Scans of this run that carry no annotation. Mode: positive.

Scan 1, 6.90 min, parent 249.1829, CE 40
220.9065 [851] 217.2558 [841] 217.2139 [559] 174.9010 [641] 160.0764 [409] 133.1013 [448] 121.1017 [537] 107.0857 [637] 107.0494 [469] 98.0969 [437] 95.0862 [527] 93.0702 [483] 91.0552 [509] 84.9602 [1000] 81.0705 [610] 79.0551 [453] 67.0549 [470] 58.0660 [406]

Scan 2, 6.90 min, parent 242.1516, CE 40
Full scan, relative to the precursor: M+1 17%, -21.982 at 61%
242.1516 [1000] 229.0733 [40] 228.0233 [21] 227.0826 [42] 160.0469 [28] 147.1169 [24] 135.0804 [60] 131.0850 [34] 110.9756 [18] 107.0854 [34] 106.9505 [26] 95.0859 [21] 93.0366 [53] 91.0544 [18] 88.0761 [28] 84.9599 [19] 75.0267 [41] 56.9655 [21]

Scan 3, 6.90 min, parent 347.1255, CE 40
347.1259 [1000] 330.2800 [104] 319.0165 [39] 315.1931 [222] 315.1561 [88] 309.7024 [35] 300.9497 [54] 297.1777 [31] 291.1212 [137] 185.0460 [67] 184.1000 [52] 183.0925 [127] 170.0214 [57] 136.0614 [48] 80.9484 [143] 57.0706 [30]

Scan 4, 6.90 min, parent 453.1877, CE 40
300.9625 [269] 215.8231 [1000] 107.0853 [187]

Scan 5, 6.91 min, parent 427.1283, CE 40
359.2169 [1000] 300.9651 [53] 213.9081 [193]

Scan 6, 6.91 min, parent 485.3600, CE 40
485.3564 [1000] 431.7422 [29] 360.2216 [29] 359.2180 [171] 349.1127 [29] 305.2477 [30] 300.9558 [172] 97.1318 [23] 64.9781 [52] 53.9297 [35] 53.9226 [31] 53.8997 [34]

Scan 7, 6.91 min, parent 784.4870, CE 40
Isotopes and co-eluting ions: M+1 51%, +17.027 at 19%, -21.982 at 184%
725.4935 [63] 601.5056 [49] 462.2046 [56] 461.2037 [1000] 430.2079 [54] 300.9803 [65] 213.8705 [312] 184.0734 [920] 146.9815 [122] 142.9481 [101] 124.9997 [135] 124.9376 [419] 86.0969 [210]

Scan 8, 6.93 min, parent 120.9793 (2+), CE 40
238.3331 [52] 213.6666 [165] 213.6406 [832] 198.0321 [50] 150.9740 [50] 139.8377 [49] 122.7103 [47] 114.1405 [48] 106.9640 [136] 104.9485 [81] 88.9913 [69] 88.9531 [1000] 70.9811 [344] 62.4360 [89] 60.9582 [59] 57.3225 [51] 56.9656 [354]

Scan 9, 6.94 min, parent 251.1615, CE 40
251.1880 [5] 251.1726 [6] 251.1255 [1000]

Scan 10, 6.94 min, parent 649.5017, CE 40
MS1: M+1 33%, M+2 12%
649.5015 [1000] 393.2586 [21] 337.2331 [47] 300.9560 [22]

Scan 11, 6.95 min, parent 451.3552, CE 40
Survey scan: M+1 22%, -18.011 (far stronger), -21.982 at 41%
451.3558 [1000] 433.3450 [542] 419.1790 [129] 349.0776 [97] 300.9856 [144] 300.9440 [180] 217.2477 [95] 217.2218 [235] 217.2015 [307] 217.1811 [200] 214.2295 [95] 214.1978 [135] 214.1734 [466] 214.1377 [718] 214.1096 [188] 98.0886 [90] 64.9781 [131]

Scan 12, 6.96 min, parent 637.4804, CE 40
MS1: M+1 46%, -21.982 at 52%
637.4822 [1000] 461.4979 [16] 300.9478 [46] 213.9547 [189] 213.9288 [74] 202.1492 [16] 109.0921 [14] 95.0858 [23] 54.0797 [17]

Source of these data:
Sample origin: Triticum aestivum
MS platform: Thermo Q Exactive HF-X Orbitrap
Strain: Zhengmai 7698
Extract: 80% methanol
Method: positive polarity, C18
Material: grain
Run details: chromatography: Reversed phase; Thermo Hypersil GOLD C18 (100 x 2.1mm, 1.9um); sample source: wheat grains
Data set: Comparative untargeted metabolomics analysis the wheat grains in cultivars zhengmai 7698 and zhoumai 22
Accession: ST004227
